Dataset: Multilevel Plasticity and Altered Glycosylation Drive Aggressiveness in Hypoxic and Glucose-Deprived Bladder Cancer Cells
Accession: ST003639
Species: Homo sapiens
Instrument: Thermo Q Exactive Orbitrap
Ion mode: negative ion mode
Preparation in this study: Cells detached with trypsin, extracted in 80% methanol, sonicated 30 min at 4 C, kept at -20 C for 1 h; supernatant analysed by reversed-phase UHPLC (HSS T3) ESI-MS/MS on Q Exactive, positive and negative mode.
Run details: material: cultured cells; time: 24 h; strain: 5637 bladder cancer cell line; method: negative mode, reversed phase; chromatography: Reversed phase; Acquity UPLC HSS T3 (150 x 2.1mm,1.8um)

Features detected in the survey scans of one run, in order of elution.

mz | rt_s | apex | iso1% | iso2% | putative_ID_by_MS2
163.9284 | 326 | 1.5e6 | - | - |
136.9091 | 326 | 1.5e6 | - | - |
123.9012 | 326 | 1.4e6 | - | - |
172.8675 | 326 | 1.3e6 | - | - |
230.9563 | 326 | 9.4e5 | - | - |
306.9385 | 326 | 7.4e5 | - | - |
601.1836 | 326 | 7.3e5 | - | - |
629.2040 | 326 | 7.2e5 | - | - |
182.8965 | 326 | 6.3e5 | - | - |
598.2505 | 326 | 5.9e5 | 41 | - |
141.8674 | 328 | 3.0e6 | - | - |
180.9732 | 328 | 1.2e6 | - | - |
128.8773 | 328 | 1.2e6 | - | - |
185.8655 | 328 | 1.0e6 | - | - |
155.8965 | 328 | 8.6e5 | - | - |
206.9219 | 328 | 5.8e5 | - | - |
143.8645 | 329 | 1.8e6 | - | - |
189.8579 | 330 | 1.0e7 | - | - |
239.0602 | 330 | 1.1e6 | - | - |
294.9831 | 330 | 9.4e5 | - | - |
355.0299 | 330 | 8.1e5 | - | - |
159.8782 | 330 | 7.4e5 | - | - |
214.8802 | 332 | 1.8e7 | 4 | 31 |
168.8867 | 332 | 3.5e6 | 2 | 31 |
212.8848 | 332 | 1.2e6 | - | - |
223.9122 | 332 | 8.6e5 | - | - |
186.8975 | 332 | 8.0e5 | - | - |
174.9558 | 338 | 1.6e7 | - | - |
288.9374 | 341 | 6.3e5 | - | - |
257.9017 | 341 | 6.0e5 | - | - |
145.9411 | 342 | 1.5e6 | - | - |
146.9607 | 342 | 1.2e6 | - | - |
187.1338 | 343 | 6.1e5 | - | - |
143.1071 | 349 | 8.8e5 | 10 | - |
293.1769 | 359 | 1.2e6 | 18 | - |
175.9592 | 359 | 5.8e5 | - | - |
319.8904 | 367 | 6.5e5 | - | - |
200.0119 | 378 | 7.0e5 | - | - |
279.1610 | 387 | 6.8e5 | 15 | - |
239.1293 | 391 | 2.5e6 | 13 | - |
459.2041 | 396 | 2.2e6 | 25 | - |
310.0160 | 396 | 5.8e5 | - | - |
287.0822 | 397 | 2.1e6 | 15 | - |
303.0545 | 397 | 1.7e6 | 13 | - |
157.1229 | 397 | 1.5e6 | 9 | - |
194.0821 | 401 | 3.1e6 | 11 | - |
164.9269 | 403 | 1.8e6 | - | - |
242.9439 | 403 | 7.0e5 | - | - |
191.9461 | 405 | 3.2e6 | - | - |
242.0827 | 407 | 4.4e6 | 15 | - |
166.9239 | 417 | 6.0e5 | - | - |
255.2336 | 420 | 6.7e5 | 18 | - |
459.2041 | 423 | 6.3e5 | 25 | - |
208.0980 | 424 | 6.5e5 | - | - |
304.9155 | 430 | 1.5e6 | - | - |
225.9269 | 430 | 7.8e5 | - | - |
210.8674 | 432 | 1.1e6 | - | - |
500.2800 | 441 | 8.7e5 | 27 | - |
171.1387 | 442 | 9.5e5 | 11 | - |
301.0979 | 442 | 8.8e5 | - | - |
141.8674 | 444 | 2.4e6 | - | - |
313.0795 | 444 | 6.7e5 | - | - |
213.8832 | 452 | 1.3e6 | - | - |
208.9365 | 453 | 7.7e5 | - | - |
162.8386 | 454 | 5.6e6 | - | - |
175.9684 | 454 | 6.0e5 | - | - |
540.3324 | 455 | 6.5e5 | 26 | - | LPC 16:0, C24H50NO7P [M+HCOO]-
132.8671 | 457 | 2.5e6 | - | - |
170.8329 | 457 | 8.9e5 | 7 | 53 |
183.8481 | 457 | 8.5e5 | - | - |
176.8430 | 457 | 6.2e5 | - | - |
277.1453 | 458 | 1.0e6 | 16 | - |
168.8358 | 461 | 6.1e5 | - | - |
452.2798 | 466 | 6.2e5 | 23 | - |
162.8386 | 467 | 6.1e6 | - | - |
283.2651 | 467 | 8.6e5 | 21 | - |
472.3658 | 469 | 7.1e5 | 29 | - |
540.3325 | 470 | 1.7e6 | 29 | - |
174.9557 | 471 | 1.3e7 | - | - |
160.8416 | 471 | 6.9e6 | - | - |
162.8386 | 471 | 6.2e6 | - | - |
478.2954 | 473 | 6.4e5 | 23 | - |
164.8357 | 474 | 1.9e6 | - | - |
239.0678 | 475 | 2.7e6 | 12 | - |
566.3481 | 478 | 7.2e5 | 35 | - | LPC 18:1, C26H52NO7P [M+HCOO]-
134.8646 | 479 | 2.4e6 | - | - |
158.9780 | 482 | 2.1e6 | - | - |
160.8416 | 483 | 6.3e6 | - | - |
136.8624 | 483 | 7.6e5 | - | - |
478.2954 | 486 | 1.6e6 | 26 | - | LPE 18:1, C23H46NO7P [M-H]-
233.1550 | 487 | 1.1e6 | 14 | - |
158.9780 | 489 | 2.0e6 | - | - |
436.2846 | 489 | 1.3e6 | 24 | - |
566.3482 | 491 | 1.4e6 | 30 | 6 | LPC 18:1, C26H52NO7P [M+HCOO]-
155.8736 | 493 | 1.6e6 | - | - |
250.1454 | 495 | 2.3e6 | 16 | - |
157.8715 | 495 | 9.7e5 | - | - |
319.2288 | 495 | 7.9e5 | 20 | - |
188.8611 | 499 | 8.8e5 | - | - |
186.8639 | 500 | 1.3e6 | - | - |
